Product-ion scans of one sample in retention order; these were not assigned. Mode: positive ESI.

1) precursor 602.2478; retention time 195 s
picco 148.0041: 100
picco 361.2502: 7
picco 467.2865: 4
picco 486.2654: 95
picco 504.2762: 51
picco 522.2867: 4

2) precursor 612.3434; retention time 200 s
picco 116.0707: 7
picco 124.0428: 6
picco 126.0552: 3
picco 180.1021: 44
picco 181.1057: 17
picco 183.1495: 100
picco 202.1229: 58
picco 204.0868: 5
picco 211.1448: 18
picco 230.1179: 74
picco 287.1393: 57
picco 303.1707: 12
picco 304.1732: 13
picco 320.2460: 4
picco 326.2078: 6
picco 338.2567: 10
picco 356.1963: 9
picco 384.1928: 31
picco 451.2694: 4
picco 461.2930: 24
picco 469.2818: 35
picco 479.3098: 7
picco 497.2672: 8

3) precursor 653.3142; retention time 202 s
picco 95.0859: 4
picco 126.0222: 10
picco 145.1018: 5
picco 157.1013: 4
picco 159.1170: 7
picco 169.1014: 3
picco 171.1173: 3
picco 180.1019: 3
picco 227.1795: 3
picco 239.1798: 4
picco 250.1108: 6
picco 251.1800: 7
picco 253.1955: 7
picco 265.1953: 4
picco 267.2109: 18
picco 279.2116: 11
picco 321.2584: 7
picco 349.2885: 15
picco 359.2754: 6
picco 377.2841: 31
picco 395.2953: 4
picco 502.2993: 100
picco 520.3086: 43
picco 538.3196: 26
picco 556.3271: 12

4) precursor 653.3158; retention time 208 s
picco 126.0218: 15
picco 131.0865: 4
picco 145.1019: 5
picco 157.1018: 4
picco 159.1174: 8
picco 161.1324: 5
picco 171.1173: 4
picco 185.1336: 4
picco 197.1338: 4
picco 209.1331: 4
picco 211.1484: 5
picco 239.1801: 4
picco 251.1806: 5
picco 253.1944: 7
picco 267.2101: 20
picco 269.1901: 4
picco 279.2116: 6
picco 281.2276: 4
picco 321.2571: 14
picco 349.2886: 14
picco 359.2762: 4
picco 377.2846: 22
picco 395.2975: 6
picco 502.2228: 5
picco 502.2989: 100
picco 520.3096: 52
picco 538.3221: 22
picco 556.3320: 5

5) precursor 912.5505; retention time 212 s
picco 335.2371: 14
picco 353.2477: 41
picco 371.2585: 100
picco 389.2696: 7
picco 406.2941: 6
picco 424.3063: 83
picco 504.2636: 5

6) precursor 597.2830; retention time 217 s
picco 126.0221: 20
picco 135.1168: 3
picco 149.1328: 4
picco 161.1329: 5
picco 175.1485: 5
picco 201.1640: 9
picco 208.0637: 6
picco 215.1806: 6
picco 321.2596: 5
picco 339.2693: 12
picco 357.1615: 3
picco 403.1665: 5
picco 464.2837: 100
picco 482.2935: 15
picco 500.2207: 9

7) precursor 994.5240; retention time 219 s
picco 337.2534: 5
picco 355.2638: 100
picco 373.2743: 75
picco 391.2848: 4
picco 408.3116: 12

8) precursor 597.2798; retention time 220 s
picco 126.0219: 20
picco 133.1017: 3
picco 149.1328: 4
picco 161.1332: 3
picco 175.1485: 5
picco 201.1637: 9
picco 208.0647: 6
picco 215.1810: 5
picco 321.2600: 4
picco 339.2704: 10
picco 403.1696: 5
picco 464.2838: 100
picco 482.2954: 12
picco 500.2206: 6

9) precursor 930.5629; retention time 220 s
picco 121.1015: 3
picco 211.1482: 4
picco 213.1649: 5
picco 245.1532: 6
picco 271.1720: 3
picco 313.2152: 3
picco 317.2290: 3
picco 335.2382: 10
picco 337.2530: 4
picco 353.2481: 87
picco 355.2637: 100
picco 371.2586: 80
picco 373.2743: 73
picco 389.2697: 33
picco 407.2784: 5
picco 408.3113: 9
picco 425.2911: 10

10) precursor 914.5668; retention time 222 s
picco 194.9832: 4
picco 221.1544: 4
picco 227.7368: 4
picco 337.2544: 5
picco 355.2638: 98
picco 373.2745: 100
picco 408.3116: 13
picco 446.8846: 5
picco 870.5896: 5

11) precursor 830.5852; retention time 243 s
picco 159.1174: 3
picco 213.1644: 4
picco 231.1751: 5
picco 307.2425: 4
picco 317.2273: 3
picco 325.2528: 5
picco 335.2379: 10
picco 353.2482: 45
picco 371.2586: 100
picco 389.2693: 56
picco 407.2798: 59
picco 424.3061: 6

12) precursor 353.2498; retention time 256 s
picco 81.0701: 27
picco 95.0856: 25
picco 105.0699: 17
picco 107.0856: 20
picco 123.0804: 16
picco 131.0856: 18
picco 133.1010: 14
picco 143.0861: 17
picco 145.1014: 31
picco 157.1013: 76
picco 159.1176: 26
picco 171.1174: 18
picco 183.1170: 19
picco 185.1336: 16
picco 197.1327: 23
picco 199.1483: 21
picco 209.1329: 17
picco 211.1478: 43
picco 213.1643: 13
picco 223.1485: 16
picco 225.1648: 21
picco 235.1483: 19
picco 237.1644: 17
picco 241.1605: 15
picco 252.1873: 25
picco 295.2068: 16
picco 300.2419: 24
picco 335.2388: 100

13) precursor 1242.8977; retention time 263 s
picco 247.1695: 4
picco 337.2528: 4
picco 355.2637: 44
picco 373.2742: 100
picco 391.2846: 4
picco 426.3219: 12

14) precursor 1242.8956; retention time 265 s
picco 247.1696: 5
picco 261.1853: 3
picco 337.2530: 4
picco 355.2638: 51
picco 373.2743: 100
picco 391.2845: 4
picco 426.3221: 11

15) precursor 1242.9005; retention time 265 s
picco 247.1696: 4
picco 337.2530: 4
picco 355.2638: 47
picco 373.2743: 100
picco 391.2847: 5
picco 426.3221: 11

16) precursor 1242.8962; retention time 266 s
picco 247.1700: 3
picco 337.2543: 3
picco 355.2638: 44
picco 373.2743: 100
picco 391.2855: 4
picco 426.3221: 12

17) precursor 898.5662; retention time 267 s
picco 80.9483: 4
picco 91.8909: 7
picco 107.0856: 3
picco 120.0089: 3
picco 145.1012: 4
picco 161.1332: 4
picco 214.0382: 3
picco 223.1708: 3
picco 245.2195: 3
picco 355.2639: 49
picco 357.2787: 19
picco 373.2747: 100
picco 391.2850: 11
picco 392.3157: 4
picco 426.3220: 11
picco 431.2747: 4
picco 453.2547: 4
picco 489.2335: 5
picco 489.3190: 16
picco 490.2397: 9
picco 490.3224: 15
picco 526.8382: 4
picco 811.0452: 4

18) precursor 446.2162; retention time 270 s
picco 83.0494: 8
picco 85.0286: 6
picco 91.0392: 3
picco 107.0857: 8
picco 111.0442: 9
picco 119.0857: 100
picco 129.0549: 13
picco 133.0649: 32
picco 135.0806: 18
picco 147.0654: 34
picco 149.0601: 12
picco 295.1172: 4
picco 429.1899: 6

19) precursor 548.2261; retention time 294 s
picco 95.0861: 3
picco 97.1019: 3
picco 126.0223: 4
picco 148.0042: 56
picco 327.1205: 19
picco 397.3123: 9
picco 414.2190: 3
picco 415.3211: 21
picco 422.2299: 6
picco 423.2148: 100
picco 430.2531: 3
picco 468.2628: 4
picco 518.1728: 3
picco 530.2198: 5
picco 548.2258: 32

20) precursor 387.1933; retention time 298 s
picco 83.0494: 12
picco 101.0599: 4
picco 175.0157: 60
picco 227.0472: 5
picco 231.0784: 9
picco 275.0681: 14
picco 331.1310: 100
picco 387.1934: 16

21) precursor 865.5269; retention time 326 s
picco 80.9481: 91
picco 142.9388: 4
picco 415.2826: 3
picco 437.2644: 44
picco 473.2418: 100
picco 473.3198: 4

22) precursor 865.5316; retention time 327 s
picco 80.9482: 100
picco 142.9390: 8
picco 415.2842: 4
picco 437.2640: 45
picco 471.2007: 4
picco 473.2422: 99
picco 473.3223: 7

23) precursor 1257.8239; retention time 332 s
picco 80.9482: 52
picco 82.9453: 6
picco 415.2808: 3
picco 418.6740: 3
picco 435.2491: 5
picco 437.2638: 37
picco 473.2411: 100
picco 474.2456: 4
picco 475.2384: 7

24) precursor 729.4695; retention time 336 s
picco 321.1829: 37
picco 339.1937: 23
picco 413.2668: 100

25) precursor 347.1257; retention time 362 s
picco 80.9482: 14
picco 90.9769: 13
picco 129.0787: 6
picco 220.9346: 6
picco 283.6986: 6
picco 289.7656: 5
picco 347.1261: 100

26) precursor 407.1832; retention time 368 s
picco 202.1228: 68
picco 217.1477: 6
picco 255.1257: 55
picco 255.1509: 4
picco 270.1494: 38
picco 270.1755: 3
picco 287.8939: 2
picco 407.1846: 100

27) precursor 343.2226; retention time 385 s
picco 105.0337: 73
picco 163.0755: 100
picco 343.2227: 89

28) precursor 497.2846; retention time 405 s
picco 90.9768: 40
picco 104.1071: 11
picco 105.1105: 4
picco 184.0734: 15
picco 185.0768: 4
picco 429.2981: 100
picco 497.2811: 9

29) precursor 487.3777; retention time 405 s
picco 80.9481: 62
picco 146.0606: 2
picco 159.0916: 5
picco 188.0709: 15
picco 205.0975: 6
picco 423.3402: 2
picco 429.2997: 4
picco 487.3772: 100

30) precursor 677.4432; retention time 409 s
picco 203.0352: 4
picco 323.2563: 79
picco 345.2387: 7
picco 395.1862: 27
picco 659.4346: 12
picco 677.4441: 100

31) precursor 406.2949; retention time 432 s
picco 84.0447: 1
picco 114.9221: 1
picco 120.0508: 1
picco 306.2809: 2
picco 319.9017: 1
picco 346.2724: 13
picco 406.2950: 100

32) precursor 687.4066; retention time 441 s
picco 241.0325: 21
picco 469.3660: 100
picco 687.4020: 16

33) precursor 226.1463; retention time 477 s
picco 114.9564: 11
picco 115.9642: 5
picco 116.9720: 6
picco 117.9799: 9
picco 143.9592: 11
picco 161.9698: 15
picco 167.0690: 3
picco 183.0918: 8
picco 184.0952: 5
picco 184.9858: 3
picco 185.0826: 5
picco 211.1232: 98
picco 226.1464: 100

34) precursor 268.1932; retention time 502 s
picco 90.9767: 17
picco 158.9643: 7
picco 167.0693: 4
picco 183.0913: 5
picco 184.0983: 12
picco 211.1233: 100
picco 227.1551: 3
picco 253.1703: 15
picco 268.1928: 80

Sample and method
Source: Mus musculus
Mass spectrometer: Q Exactive
Sample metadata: material: feces
Dataset: IHCair BSH mouse fecal QE
